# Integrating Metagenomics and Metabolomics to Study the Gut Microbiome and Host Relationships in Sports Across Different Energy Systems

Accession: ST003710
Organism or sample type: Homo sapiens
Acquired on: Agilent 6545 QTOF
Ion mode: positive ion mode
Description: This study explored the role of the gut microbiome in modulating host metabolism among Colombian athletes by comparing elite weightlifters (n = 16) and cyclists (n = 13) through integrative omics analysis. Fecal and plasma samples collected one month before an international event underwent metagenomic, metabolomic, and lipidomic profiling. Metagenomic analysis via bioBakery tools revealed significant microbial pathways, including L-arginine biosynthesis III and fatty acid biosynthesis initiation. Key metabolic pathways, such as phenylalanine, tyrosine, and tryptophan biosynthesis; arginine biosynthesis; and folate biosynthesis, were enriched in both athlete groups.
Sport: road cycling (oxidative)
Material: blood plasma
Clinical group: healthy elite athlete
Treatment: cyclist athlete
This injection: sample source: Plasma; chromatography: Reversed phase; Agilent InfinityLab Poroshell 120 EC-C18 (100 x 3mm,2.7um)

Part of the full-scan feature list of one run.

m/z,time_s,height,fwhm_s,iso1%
799.129,501,2.9e3,4,-
999.265,501,2.9e3,4,63
275.066,501,2.8e3,5,-
286.054,501,2.7e3,6,-
544.193,501,2.5e3,5,35
253.084,501,2.4e3,5,-
260.984,501,2.4e3,4,-
808.205,501,2.4e3,4,-
789.184,501,2.4e3,4,-
155.049,501,2.4e3,4,-
782.158,501,2.4e3,4,-
753.207,501,2.2e3,4,-
521.125,501,2.2e3,4,-
261.042,501,2.1e3,4,-
303.031,501,2.1e3,4,-
729.238,501,2.0e3,4,-
505.150,501,2.0e3,4,-
213.091,501,1.9e3,3,-
346.010,501,1.8e3,7,-
315.053,501,1.8e3,4,-
1013.245,501,1.7e3,4,-
243.009,501,1.7e3,7,-
502.181,501,1.6e3,4,-
1017.266,501,1.5e3,4,-
485.156,501,1.4e3,4,-
599.068,501,1.2e3,4,-
541.095,501,1.2e3,4,-
140.068,501,1.2e3,10,-
802.133,501,1.2e3,4,-
117.070,501,1.1e3,13,-
617.257,501,1.1e3,7,-
319.076,502,1.9e3,4,-
314.098,502,1.9e3,7,-
616.252,502,1.6e3,5,-
291.040,502,1.5e3,4,-
260.169,502,1.2e3,6,-
536.102,502,1.1e3,4,-
1026.513,503,1.1e3,7,73
183.081,504,2.3e3,5,-
249.222,505,3.7e3,11,16
156.974,505,1.3e3,4,-
96.938,505,1.1e3,12,-
149.060,506,2.4e3,7,-
289.078,506,1.5e3,4,-
103.055,506,1.4e3,19,-
305.047,507,2.6e3,4,-
233.118,507,2.1e3,4,-
273.110,507,2.0e3,5,-
321.091,507,1.6e3,4,-
285.290,509,1.9e3,5,-
342.265,511,7.7e3,6,21
883.658,511,1.5e3,9,-
981.617,512,4.5e3,5,-
81.938,512,4.0e3,48,-
981.725,512,3.6e3,8,94
365.277,512,3.1e3,4,-
981.504,512,2.4e3,11,147
117.935,512,1.7e3,18,-
883.456,512,1.5e3,8,-
959.496,512,1.4e3,4,-
1079.558,513,2.2e3,8,-
1079.174,513,1.5e3,7,69
981.784,513,1.2e3,6,-
301.286,514,7.4e3,4,-
887.857,514,2.8e3,9,-
1079.304,514,2.2e3,6,-
1079.428,514,1.7e3,7,-
1063.424,514,1.7e3,4,-
887.955,514,1.5e3,5,-
986.730,515,4.8e3,5,-
981.948,515,2.6e3,11,-
986.836,515,2.2e3,8,-
985.998,515,2.1e3,9,99
988.615,515,1.4e3,8,-
988.828,515,1.2e3,4,-
1092.928,516,6.5e3,11,189
1093.808,516,5.3e3,8,-
980.339,516,4.0e3,4,-
887.652,516,3.5e3,7,-
887.552,516,3.4e3,6,-
1093.365,516,2.8e3,8,-
971.611,516,2.7e3,5,186
1093.613,516,2.6e3,6,-
1093.490,516,2.5e3,8,-
357.279,516,2.2e3,7,-
75.974,516,1.3e3,7,-
1093.862,516,1.1e3,9,-
107.086,516,1.1e3,9,-
416.214,517,4.3e3,10,-
985.605,517,2.9e3,8,-
1093.242,517,2.2e3,7,74
887.450,517,2.1e3,11,-
887.247,517,1.9e3,10,131
1080.682,517,1.9e3,8,-
1014.386,517,1.8e3,6,79
1080.425,517,1.7e3,6,75
887.352,517,1.6e3,5,-
874.846,517,1.5e3,8,-
1049.910,517,1.5e3,7,173
1095.926,517,1.3e3,6,-
1066.258,517,1.2e3,7,-
985.833,518,6.4e3,10,-
882.354,518,5.4e3,8,-
881.653,518,4.6e3,8,32
985.719,518,4.4e3,8,27
882.452,518,3.5e3,7,-
869.247,518,3.4e3,8,-
702.343,518,3.3e3,8,32
971.492,518,2.9e3,12,152
979.275,518,2.6e3,11,-
1000.508,518,2.6e3,12,-
1083.927,518,2.2e3,8,-
1050.286,518,2.2e3,8,-
471.269,518,2.2e3,4,-
248.125,518,1.8e3,9,-
869.548,518,1.7e3,9,-
1099.687,518,1.6e3,9,-
971.996,518,1.6e3,8,89
965.044,518,1.6e3,4,-
643.790,518,1.5e3,9,59
971.261,518,1.4e3,6,-
968.380,518,1.4e3,12,-
1083.676,518,1.4e3,15,115
1096.051,518,1.3e3,5,72
1053.539,518,1.3e3,8,-
963.608,518,1.2e3,9,-
944.470,518,1.2e3,15,-
801.781,518,1.2e3,5,-
1014.773,518,1.2e3,8,-
1014.144,518,1.1e3,9,140
965.162,519,4.7e3,8,-
869.048,519,4.2e3,6,-
290.270,519,4.2e3,4,-
869.148,519,4.1e3,8,-
1088.927,519,3.4e3,9,108
288.156,519,3.1e3,7,-
1092.669,519,3.1e3,8,-
881.554,519,2.8e3,6,86
1000.282,519,2.5e3,11,-
1050.159,519,2.4e3,8,-
1014.521,519,2.3e3,9,-
971.871,519,2.2e3,7,-
985.489,519,2.2e3,8,-
1083.802,519,2.0e3,13,-
968.275,519,1.9e3,8,-
968.164,519,1.5e3,14,135
963.493,519,1.4e3,5,97
983.836,519,1.3e3,10,-
1092.416,519,1.2e3,4,-
1091.181,519,1.2e3,9,-
874.645,519,1.1e3,7,-
887.145,519,1.1e3,7,-
978.063,519,1.1e3,5,-
966.162,520,6.0e3,7,-
633.255,520,5.6e3,4,-
585.271,520,4.3e3,5,55
965.768,520,3.9e3,6,-
1092.799,520,3.9e3,9,-
1000.392,520,3.9e3,8,-
1089.053,520,3.7e3,7,88
1085.555,520,2.7e3,10,-
982.496,520,2.5e3,8,-
982.277,520,2.5e3,11,115
1000.732,520,2.3e3,7,-
1000.264,520,2.3e3,9,-
1000.626,520,2.1e3,7,-
1088.677,520,2.1e3,10,163
887.345,520,2.0e3,7,-
87.924,520,2.0e3,15,-
1014.271,520,1.9e3,9,-
971.376,520,1.8e3,6,216
1088.802,520,1.6e3,13,205
1000.846,520,1.6e3,7,-
1050.664,520,1.5e3,9,-
1088.553,520,1.4e3,15,-
1050.038,520,1.4e3,11,102
1021.649,520,1.4e3,8,-
977.835,520,1.4e3,13,-
1000.137,520,1.3e3,10,-
1090.796,520,1.2e3,11,82
968.396,520,1.2e3,6,-
1073.424,521,5.6e3,9,-
868.946,521,3.3e3,8,83
965.880,521,3.1e3,12,-
980.557,521,2.5e3,7,-
982.168,521,1.9e3,12,186
1092.553,521,1.6e3,12,-
1090.804,521,1.5e3,12,69
952.375,521,1.2e3,9,-
994.280,521,1.2e3,8,-
978.045,521,1.1e3,13,-
954.040,521,1.1e3,4,-
1086.485,522,6.1e3,7,197
1086.610,522,6.0e3,12,-
979.890,522,5.8e3,11,-
1073.299,522,5.7e3,8,89
980.226,522,5.0e3,12,-
106.086,522,4.7e3,4,-
1073.924,522,3.3e3,11,-
954.267,522,2.2e3,12,-
538.350,522,2.0e3,7,-
868.847,522,2.0e3,10,148
954.158,522,1.8e3,6,139
985.382,522,1.4e3,10,-
982.835,522,1.2e3,10,-
1073.548,523,5.4e3,10,-
431.277,523,5.3e3,4,-
1073.172,523,3.7e3,7,145
1086.854,523,2.9e3,8,-
954.599,523,1.7e3,7,-
967.935,523,1.5e3,8,-
1050.531,523,1.4e3,11,-
994.389,523,1.2e3,6,-
954.715,523,1.2e3,13,-
342.264,524,5.3e3,5,-
1086.730,524,3.0e3,9,-
57.935,524,1.2e3,10,-
1074.048,525,2.8e3,9,-
244.265,525,2.3e3,5,-
1096.430,525,2.2e3,7,-
994.172,525,1.7e3,7,-
979.398,526,4.1e3,7,-
1096.808,526,1.9e3,8,-
1080.552,526,1.6e3,16,-
1090.054,526,1.5e3,12,94
1096.926,526,1.2e3,17,-
985.495,526,1.2e3,10,-
966.333,526,1.1e3,14,153
1087.501,527,6.1e3,9,-
966.277,527,4.0e3,17,189
1093.929,527,3.4e3,5,-
1094.053,527,2.9e3,10,-
1090.184,527,1.9e3,13,-
1088.137,527,1.4e3,6,-
972.608,527,1.3e3,6,-
966.502,528,7.2e3,8,-
966.389,528,6.8e3,7,104
1087.364,528,6.2e3,5,-
966.835,528,5.7e3,9,-
1087.885,528,3.6e3,8,-
967.056,528,3.5e3,12,-
967.170,528,2.6e3,7,-
1094.425,528,2.0e3,5,-
1089.938,528,2.0e3,14,78
1094.304,528,1.7e3,8,-
1094.550,528,1.3e3,12,-
1094.675,528,1.2e3,10,-
1087.241,529,5.5e3,7,67
121.039,529,3.3e3,7,-
1094.178,529,3.2e3,6,-
93.034,529,2.6e3,6,-
952.164,529,2.4e3,8,-
1071.107,529,2.3e3,10,-
952.280,529,2.2e3,10,109
1077.916,529,2.0e3,5,-
1074.060,529,2.0e3,8,-
1090.308,529,1.8e3,6,-
1071.735,529,1.5e3,8,183
966.656,529,1.4e3,7,-
1097.429,529,1.3e3,6,-
968.938,529,1.2e3,6,-
1077.793,529,1.2e3,18,85
1071.804,530,5.8e3,8,-
1070.803,530,3.3e3,9,-
952.269,530,2.8e3,6,-
200.238,530,2.1e3,5,-
1074.176,530,2.0e3,17,-
1078.171,530,1.4e3,10,-
1071.860,530,1.4e3,9,-
952.830,530,1.1e3,7,-
440.278,531,5.8e3,3,-
1087.376,531,4.6e3,6,-
1071.367,531,2.6e3,12,-
1087.861,531,2.2e3,7,-
1078.045,531,1.5e3,10,-
109.101,531,1.3e3,12,-
342.264,532,5.3e3,4,-
70.942,532,1.7e3,21,-
207.174,532,1.7e3,3,-
952.054,532,1.4e3,8,233
472.304,533,4.3e3,4,-
1058.548,533,2.2e3,5,-
1058.419,534,1.6e3,12,90
270.280,535,3.0e3,4,-
952.494,535,2.6e3,12,-
1083.440,535,1.8e3,9,-
357.279,535,1.5e3,4,-
718.279,535,1.4e3,5,-
235.006,536,4.4e3,6,-
1082.813,536,2.9e3,8,84
250.029,536,1.9e3,6,-
1058.672,536,1.8e3,13,-
223.006,536,1.8e3,6,-
1082.688,536,1.6e3,11,132
121.072,536,1.3e3,80,-
150.113,536,1.1e3,9,-
135.080,536,1.1e3,13,-
119.090,536,1.1e3,5,-
289.327,537,7.1e3,6,-
332.316,537,3.4e3,6,-
209.154,537,2.1e3,7,-
1066.806,537,1.5e3,12,88
123.117,537,1.1e3,18,-
288.254,538,3.0e3,4,26
1082.933,538,2.7e3,8,-
1066.930,538,2.0e3,10,-
1067.055,538,1.4e3,16,-
263.081,538,1.1e3,13,-
1082.943,539,2.1e3,8,-
1085.938,540,3.0e3,9,-
106.942,540,2.0e3,5,-
1066.673,540,1.2e3,6,164
1083.063,541,2.3e3,13,-
272.259,541,1.7e3,5,-
1085.808,541,1.6e3,9,-
242.284,541,1.2e3,5,-
214.254,542,4.7e3,6,-
122.054,542,1.3e3,29,-
75.973,542,1.2e3,23,-
412.307,543,1.9e3,5,-
1083.197,544,1.3e3,4,-
112.099,544,1.3e3,48,-
76.943,544,1.2e3,12,-
1067.178,545,1.2e3,7,-
165.055,546,1.2e3,9,-
414.301,547,2.4e3,6,-
158.155,547,1.3e3,38,-
258.280,548,1.5e3,3,-
102.013,548,1.1e3,33,-
106.086,550,5.3e3,5,-
286.275,550,3.6e3,9,-
356.279,550,2.8e3,5,27
102.092,550,1.7e3,14,-
128.951,550,1.3e3,4,-
212.237,550,1.3e3,4,-
616.179,550,1.2e3,8,-
90.948,551,5.2e3,45,-
332.298,551,2.7e3,4,-
268.264,551,2.1e3,7,-
106.992,551,2.0e3,22,-
388.305,552,2.1e3,8,41
212.201,552,1.7e3,4,-
1071.187,552,1.4e3,10,-
1071.434,552,1.3e3,7,-
389.269,553,1.8e3,4,-
262.253,554,5.0e3,5,27
378.241,554,2.9e3,4,-
344.300,554,2.5e3,4,-
251.128,554,1.8e3,5,-
153.055,555,1.2e3,6,-
255.123,556,4.2e3,5,-
237.112,556,4.2e3,5,-
311.185,556,3.3e3,4,-
201.055,556,1.8e3,6,-
333.169,556,1.6e3,5,-
67.998,556,1.3e3,36,-
222.113,557,1.5e3,8,-
304.285,558,4.9e3,3,-
316.286,559,2.6e3,5,-
174.992,559,1.5e3,7,-
100.989,559,1.2e3,6,-
540.366,560,3.8e3,7,-
466.294,560,1.9e3,4,-
316.249,561,6.4e3,5,-
458.349,561,3.1e3,4,-
272.259,561,1.8e3,5,-
368.280,562,3.5e3,4,-
270.280,562,1.8e3,5,-
357.279,563,3.4e3,5,-
286.144,564,3.0e3,3,-
1088.066,564,1.7e3,7,136
1024.178,564,1.2e3,7,-
1023.475,565,5.9e3,9,23
1086.940,565,5.0e3,10,181
1086.876,565,4.4e3,6,48
1023.597,565,3.6e3,10,-
966.617,565,3.3e3,9,-
966.558,565,3.1e3,8,-
258.280,565,3.0e3,5,-
966.725,565,2.8e3,10,-
119.086,565,2.4e3,6,-
1088.502,565,2.1e3,10,-
702.340,565,1.8e3,9,-
437.194,565,1.8e3,4,-
116.973,565,1.7e3,40,-
979.726,565,1.5e3,9,-
1023.300,566,6.4e3,7,-
1023.419,566,6.3e3,8,21
1087.627,566,5.3e3,8,40
1087.567,566,5.2e3,10,45
1015.995,566,3.8e3,10,-
1023.125,566,3.7e3,8,-
1023.065,566,3.7e3,7,-
1087.683,566,3.6e3,8,-
959.333,566,3.1e3,4,-
416.214,566,2.8e3,8,-
966.450,566,2.8e3,5,-
1023.719,566,2.6e3,7,40
1088.441,566,2.4e3,7,66
966.407,566,2.1e3,5,-
